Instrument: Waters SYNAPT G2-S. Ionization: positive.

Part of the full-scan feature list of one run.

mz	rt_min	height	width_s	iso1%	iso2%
426.182	2.89	7.0e2	17	-	-
339.178	2.95	1.8e3	37	-	-
253.143	2.95	1.0e3	60	-	-
179.107	2.95	8.4e2	29	-	-
279.121	3.01	2.1e3	57	-	-
201.126	3.01	1.6e3	57	-	-
417.116	3.01	7.6e2	44	-	-
182.058	3.01	7.0e2	44	-	-
295.188	3.09	2.0e3	25	-	-
397.182	3.09	1.4e3	17	-	-
286.108	3.09	1.4e3	17	-	-
232.997	3.09	1.1e3	37	-	-
321.168	3.09	1.0e3	69	-	-
315.125	3.09	9.4e2	49	-	-
173.097	3.09	8.4e2	60	-	-
411.165	3.09	7.8e2	24	-	-
223.062	3.09	7.4e2	20	-	-
374.253	3.15	1.0e3	32	-	-
301.073	3.15	9.2e2	45	-	-
245.083	3.15	9.1e2	25	-	-
431.188	3.15	3.8e2	28	-	-
275.090	3.23	1.5e3	86	-	-
243.064	3.23	1.2e3	32	-	-
207.114	3.23	9.3e2	20	-	-
273.167	3.29	1.9e3	17	-	-
136.932	3.29	1.9e3	177	-	-
291.121	3.29	1.8e3	12	-	-
293.172	3.29	9.3e2	28	-	-
288.125	3.37	1.6e3	24	-	-
229.142	3.37	1.6e3	25	-	-
233.014	3.37	1.5e3	28	-	-
102.014	3.37	1.1e3	181	-	-
369.116	3.37	8.5e2	44	-	-
319.153	3.37	7.7e2	20	-	-
114.972	3.37	7.4e2	130	-	-
323.183	3.37	6.1e2	53	-	-
214.987	3.37	5.0e2	37	-	-
305.136	3.43	2.2e3	28	-	-
303.122	3.43	1.7e3	17	-	-
175.007	3.43	1.3e3	24	-	-
469.180	3.43	1.2e3	32	-	-
136.077	3.43	7.8e2	28	-	-
179.990	3.43	6.7e2	48	-	-
119.050	3.49	2.2e3	15	-	-
115.055	3.49	2.0e3	15	-	-
175.076	3.49	1.9e3	20	-	-
126.972	3.49	1.3e3	77	-	-
551.140	3.49	1.1e3	33	-	-
330.136	3.49	8.7e2	33	-	-
401.141	3.57	1.8e3	33	-	-
313.071	3.57	9.4e2	28	-	-
153.055	3.57	7.6e2	21	-	-
307.115	3.62	2.5e3	17	-	-
497.126	3.62	2.4e3	17	-	-
121.101	3.62	2.2e3	17	-	-
167.107	3.62	2.2e3	17	-	-
152.986	3.62	9.6e2	37	-	-
294.135	3.62	7.0e2	57	-	-
321.095	3.62	6.7e2	33	-	-
411.161	3.62	5.4e2	25	-	-
232.099	3.62	3.2e2	32	-	-
137.060	3.70	2.5e3	20	-	-
161.097	3.70	1.6e3	24	-	-
455.189	3.70	1.0e3	97	-	-
215.108	3.70	9.5e2	48	-	-
171.150	3.70	6.4e2	33	-	-
277.105	3.70	5.8e2	53	-	-
109.103	3.70	5.5e2	28	-	-
365.119	3.76	1.4e3	48	-	-
443.154	3.76	9.8e2	28	-	-
335.147	3.84	1.8e3	20	-	-
153.021	3.84	7.8e2	37	-	-
399.161	3.90	2.1e3	25	-	-
217.083	3.90	6.4e2	24	-	-
285.072	3.90	6.3e2	48	-	-
341.158	3.90	3.1e2	57	-	-
523.253	3.96	1.2e3	28	-	-
563.244	3.96	7.8e2	24	-	-
353.114	3.96	7.7e2	17	-	-
364.061	4.04	1.8e3	20	-	-
457.204	4.04	1.7e3	28	-	-
281.101	4.04	1.5e3	15	-	-
221.117	4.04	1.4e3	48	-	-
182.058	4.04	8.1e2	48	-	-
244.095	4.04	7.0e2	57	-	-
465.136	4.04	6.3e2	40	-	-
331.115	4.04	6.0e2	50	-	-
140.069	4.10	2.5e3	272	-	-
185.117	4.10	1.2e3	33	-	-
255.058	4.10	1.1e3	25	-	-
219.062	4.10	8.3e2	21	-	-
171.081	4.18	2.5e3	32	-	-
159.117	4.18	2.3e3	17	-	-
145.103	4.18	2.3e3	17	-	-
128.062	4.18	2.2e3	20	-	-
131.086	4.18	2.0e3	24	-	-
205.123	4.18	1.9e3	21	-	-
187.112	4.18	1.7e3	20	-	-
209.115	4.18	1.6e3	13	-	-
177.128	4.18	1.6e3	25	-	-
351.142	4.18	1.6e3	32	-	-
109.102	4.18	1.6e3	25	-	-
232.997	4.18	1.4e3	37	-	-
189.128	4.18	1.3e3	28	-	-
269.105	4.18	1.2e3	28	-	-
115.040	4.18	1.1e3	28	-	-
349.096	4.18	1.1e3	21	-	-
207.138	4.18	9.5e2	40	-	-
281.137	4.18	9.2e2	17	-	-
237.149	4.18	8.4e2	33	-	-
196.976	4.18	8.2e2	40	-	-
179.107	4.18	7.5e2	57	-	-
109.066	4.18	6.9e2	44	-	-
217.032	4.18	5.6e2	32	-	-
339.180	4.18	5.1e2	24	-	-
149.133	4.24	2.2e3	15	-	-
505.239	4.24	2.2e3	17	-	-
469.204	4.24	2.0e3	28	-	-
221.079	4.24	1.9e3	28	-	-
355.173	4.24	1.8e3	28	-	-
461.107	4.24	1.7e3	25	-	-
132.081	4.24	1.6e3	24	-	-
195.138	4.24	1.5e3	15	-	-
435.125	4.24	1.4e3	25	-	-
317.100	4.24	1.2e3	25	-	-
251.095	4.24	1.2e3	33	-	-
219.101	4.24	7.4e2	28	-	-
193.086	4.32	2.0e3	32	-	-
229.087	4.32	1.6e3	37	-	-
233.153	4.32	1.5e3	32	-	-
339.177	4.32	1.3e3	45	-	-
141.959	4.32	8.2e2	32	-	-
309.079	4.32	5.3e2	48	-	-
163.076	4.37	2.3e3	25	-	-
311.090	4.37	1.0e3	28	-	-
152.986	4.37	5.4e2	45	-	-
175.149	4.37	4.1e2	20	-	-
379.101	4.43	2.2e3	17	-	-
119.086	4.43	2.0e3	32	-	-
157.102	4.43	1.4e3	28	-	-
387.164	4.43	1.3e3	28	-	-
313.106	4.43	5.6e2	78	-	-
154.967	4.43	5.5e2	23	-	-
423.129	4.43	5.4e2	36	-	-
297.167	4.51	1.9e3	17	-	-
235.133	4.51	1.2e3	33	-	-
181.933	4.51	7.8e2	121	-	-
142.967	4.51	6.9e2	149	-	-
179.990	4.51	5.8e2	81	-	-
315.119	4.51	5.2e2	40	-	-
201.092	4.51	4.0e2	28	-	-
465.175	4.51	3.6e2	48	-	-
149.907	4.51	3.4e2	89	-	-
273.111	4.57	1.8e3	50	-	-
405.115	4.57	8.8e2	35	-	-
147.081	4.57	8.5e2	20	-	-
413.141	4.65	2.2e3	16	-	-
229.142	4.65	2.0e3	16	-	-
130.967	4.65	9.8e2	178	-	-
187.127	4.65	4.6e2	73	-	-
237.149	4.65	4.4e2	25	-	-
486.232	4.65	3.6e2	28	-	-
365.194	4.71	1.3e3	12	-	-
307.115	4.71	8.0e2	16	-	-
110.009	4.71	5.0e2	68	-	-
197.916	4.71	4.3e2	28	-	-
150.915	4.71	3.8e2	60	-	-
124.956	4.71	3.6e2	51	-	-
279.865	4.71	3.2e2	32	-	-
188.939	4.71	3.0e2	48	-	-
177.959	4.71	2.8e2	36	-	-
385.147	4.79	2.4e3	20	-	-
349.097	4.79	2.1e3	20	-	-
325.069	4.79	1.6e3	20	-	-
250.900	4.79	1.4e3	98	26	-
151.923	4.79	1.1e3	130	-	-
427.153	4.79	9.5e2	36	-	-
471.184	4.79	5.0e2	23	-	-
166.960	4.79	4.6e2	126	-	-
179.064	4.79	3.9e2	68	-	-
323.183	4.79	2.7e2	23	-	-
130.009	4.79	2.6e2	51	-	-
455.190	4.84	1.2e3	16	-	-
177.055	4.84	7.8e2	41	-	-
269.914	4.84	6.5e2	35	-	-
467.187	4.84	6.1e2	48	-	-
191.107	4.90	2.0e3	15	-	-
149.097	4.90	1.5e3	20	-	-
180.102	4.90	1.2e3	15	-	-
218.929	4.90	1.1e3	170	-	-
173.097	4.90	1.0e3	28	-	-
229.156	4.90	6.0e2	25	-	-
301.142	4.90	5.0e2	28	-	-
129.071	4.90	3.4e2	43	-	-
263.090	4.98	1.0e3	35	-	-
192.949	4.98	9.0e2	113	-	-
269.909	4.98	6.9e2	69	-	-
138.964	4.98	6.7e2	158	-	-
305.147	4.98	6.3e2	33	-	-
239.958	4.98	5.2e2	40	-	-
